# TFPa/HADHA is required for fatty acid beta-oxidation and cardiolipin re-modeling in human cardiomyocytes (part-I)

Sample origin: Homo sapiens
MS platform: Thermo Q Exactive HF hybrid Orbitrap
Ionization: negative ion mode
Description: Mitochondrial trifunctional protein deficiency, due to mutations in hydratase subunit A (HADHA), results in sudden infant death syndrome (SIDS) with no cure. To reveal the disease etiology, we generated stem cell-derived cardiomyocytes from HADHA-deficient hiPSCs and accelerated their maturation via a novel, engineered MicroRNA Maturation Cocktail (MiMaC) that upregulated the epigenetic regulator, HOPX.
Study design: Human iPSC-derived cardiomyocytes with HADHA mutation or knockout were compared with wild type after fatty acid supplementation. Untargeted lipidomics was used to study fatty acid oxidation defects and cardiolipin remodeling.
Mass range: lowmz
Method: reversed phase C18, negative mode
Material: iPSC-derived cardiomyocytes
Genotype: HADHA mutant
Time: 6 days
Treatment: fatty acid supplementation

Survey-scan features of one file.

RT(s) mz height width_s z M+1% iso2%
312 491.3597 4.1e6 16 1 33 -
314 722.5140 8.4e7 4 1 45 11
314 915.5981 3.4e6 4 1 53 17
314 100.9323 1.7e6 8 - - -
314 772.5523 1.3e6 5 1 61 -
314 852.6133 1.3e6 4 1 58 -
315 789.6138 1.1e7 4 1 53 13
315 775.5980 1.9e6 4 1 45 8
318 748.5296 1.0e8 5 1 49 13
318 840.5771 2.4e7 3 1 52 23
319 792.5774 2.2e7 4 1 47 13
319 778.5617 4.0e6 4 1 47 14
319 775.5488 3.6e6 8 - - -
320 473.4001 9.6e6 4 1 35 7
320 381.3738 1.2e6 4 1 34 -
322 698.5140 9.4e6 4 1 44 -
322 774.5454 7.5e6 8 - - -
322 581.5268 1.6e6 4 1 49 9
324 818.5928 1.1e8 4 1 51 14
324 804.5774 1.3e7 4 1 49 13
324 751.5475 3.3e6 3 1 23 6
324 204.6481 1.2e6 4 - - -
324 724.5297 1.9e7 3 1 46 11
324 740.5249 1.8e7 3 1 46 12
324 790.5404 1.0e7 3 1 50 -
324 776.5556 1.6e6 6 1 32 -
326 736.5299 6.1e6 3 1 47 13
327 792.5547 3.9e6 5 1 48 13
327 690.5087 1.1e6 5 1 43 13
327 766.5403 1.6e7 8 1 51 14
327 868.6086 4.8e6 4 1 58 17
327 831.5964 1.8e6 7 - - -
328 844.6084 1.8e7 5 1 51 16
329 596.5266 2.3e7 4 1 40 9
329 582.5108 1.0e7 4 1 40 9
329 830.5930 3.4e6 7 - - -
329 572.4819 2.1e6 4 1 38 31
329 536.5046 1.6e6 4 1 40 8
330 599.5011 1.7e6 4 1 37 7
332 716.5246 1.6e7 4 1 44 11
333 165.0399 1.0e7 3 1 5 6
333 239.0594 8.9e6 3 - - -
333 313.0785 7.9e6 3 - - -
333 223.0279 2.6e6 3 - - -
333 736.5297 2.0e6 4 1 45 14
333 816.5773 1.9e6 6 1 53 -
333 314.0781 1.5e6 3 - - -
333 166.0395 1.1e6 3 1 6 -
333 240.0581 1.0e6 3 - - -
333 315.0749 1.2e6 3 1 14 -
334 766.5402 6.0e7 4 1 48 13
335 622.5421 2.5e6 4 1 40 12
335 608.5266 1.2e6 4 1 44 10
335 742.5406 1.9e7 5 1 45 12
335 792.5557 3.6e6 5 1 52 15
337 776.5831 1.1e6 4 1 48 -
340 802.5980 2.1e6 5 1 49 -
340 774.5454 1.8e6 5 1 49 -
342 595.5424 6.4e7 4 1 40 9
342 581.5268 3.9e7 4 1 41 8
342 724.5297 1.2e7 5 1 46 10
342 598.5172 5.9e6 4 1 38 7
342 571.4979 3.5e6 4 1 40 31
342 535.5207 2.3e6 4 1 30 7
342 778.5988 1.9e6 4 1 49 15
342 695.5041 1.3e6 5 1 59 22
343 395.3893 7.3e6 4 1 27 4
343 750.5453 2.1e7 8 1 47 -
344 870.6242 3.3e6 5 1 55 17
344 777.5642 2.3e6 5 - - -
345 776.5609 4.7e6 4 - - -
345 804.6137 4.5e6 5 1 46 14
345 790.5977 1.3e6 5 1 49 18
347 674.5137 3.4e6 4 1 43 10
348 597.5300 8.2e6 5 1 21 -
348 586.4978 5.9e6 4 1 39 31
350 610.5420 2.4e7 5 1 42 10
350 596.5265 2.0e7 5 - - -
350 613.5166 6.9e6 5 1 41 8
350 550.5202 2.0e6 5 1 35 -
350 710.5042 1.1e6 5 - - -
350 700.5296 2.6e7 5 1 43 10
351 768.5558 4.6e6 5 1 49 12
352 158.9745 2.5e6 9 1 3 3
352 100.9323 1.9e6 8 - - -
352 750.5453 7.3e7 3 1 47 12
353 726.5455 1.4e7 6 1 47 12
353 776.5611 9.6e6 4 1 55 13
355 817.6456 2.8e6 4 1 48 15
355 870.6243 2.3e6 5 1 59 18
356 609.5581 2.6e6 4 1 39 8
356 595.5426 2.1e6 4 1 43 8
357 795.5749 2.3e6 4 1 31 7
357 820.6088 6.4e6 4 1 52 14
357 806.5931 2.1e6 4 1 50 12
359 869.6766 1.1e6 4 1 53 18
361 846.6242 1.9e7 5 1 53 15
361 794.5717 5.6e6 5 - - -
361 832.6089 4.5e6 6 1 49 16
362 768.5560 3.5e7 5 1 48 13
